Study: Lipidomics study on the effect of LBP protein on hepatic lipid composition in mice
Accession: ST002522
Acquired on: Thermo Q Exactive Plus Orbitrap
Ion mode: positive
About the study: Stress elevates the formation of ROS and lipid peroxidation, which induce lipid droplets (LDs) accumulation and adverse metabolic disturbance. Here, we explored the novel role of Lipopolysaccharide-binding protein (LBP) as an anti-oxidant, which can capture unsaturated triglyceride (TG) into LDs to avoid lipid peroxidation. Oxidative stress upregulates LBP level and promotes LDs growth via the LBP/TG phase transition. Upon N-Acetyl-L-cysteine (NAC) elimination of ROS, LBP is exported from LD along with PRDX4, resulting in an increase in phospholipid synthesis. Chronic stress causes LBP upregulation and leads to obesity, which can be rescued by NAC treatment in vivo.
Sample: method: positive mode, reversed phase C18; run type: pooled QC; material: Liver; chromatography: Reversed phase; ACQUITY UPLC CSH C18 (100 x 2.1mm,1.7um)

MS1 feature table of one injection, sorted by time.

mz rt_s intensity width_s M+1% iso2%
311.238 654 1.6e6 6 22 -
1280.007 654 8.9e5 5 66 41
623.507 654 8.6e5 8 - -
700.592 654 7.7e5 9 70 -
511.475 654 7.6e5 8 - -
656.478 654 6.8e5 11 - -
335.259 654 6.0e5 9 - -
764.577 654 5.8e5 13 - -
765.581 654 5.0e5 12 - -
313.275 655 1.3e7 8 19 -
1073.314 655 2.8e6 5 82 56
1072.313 655 2.3e6 5 - -
385.275 655 2.2e6 6 30 -
731.486 655 9.6e5 5 - -
508.584 655 6.0e5 6 - -
293.227 655 5.5e5 4 - -
750.561 655 4.4e5 14 - -
639.500 656 9.2e6 10 - -
1330.023 656 1.3e6 5 85 70
820.590 656 1.3e6 11 - -
728.623 656 7.8e5 4 - -
537.169 656 5.5e5 28 - -
801.560 656 5.1e5 11 - -
625.521 656 4.6e5 4 - -
339.291 657 6.6e6 7 23 -
596.528 657 6.3e6 6 37 7
822.641 657 4.1e6 7 60 -
667.533 657 3.3e6 7 50 11
804.556 657 2.8e6 7 50 -
277.217 657 9.0e5 176 - -
740.527 657 8.1e5 13 - -
612.186 657 6.0e5 29 - -
624.559 657 5.5e5 6 - -
310.312 657 4.2e5 30 - -
705.489 659 9.0e6 8 54 20
778.576 659 8.2e6 17 51 -
772.624 659 5.7e6 8 48 -
711.572 659 2.7e6 8 - -
818.607 659 2.6e6 7 70 -
601.484 659 2.3e6 6 45 -
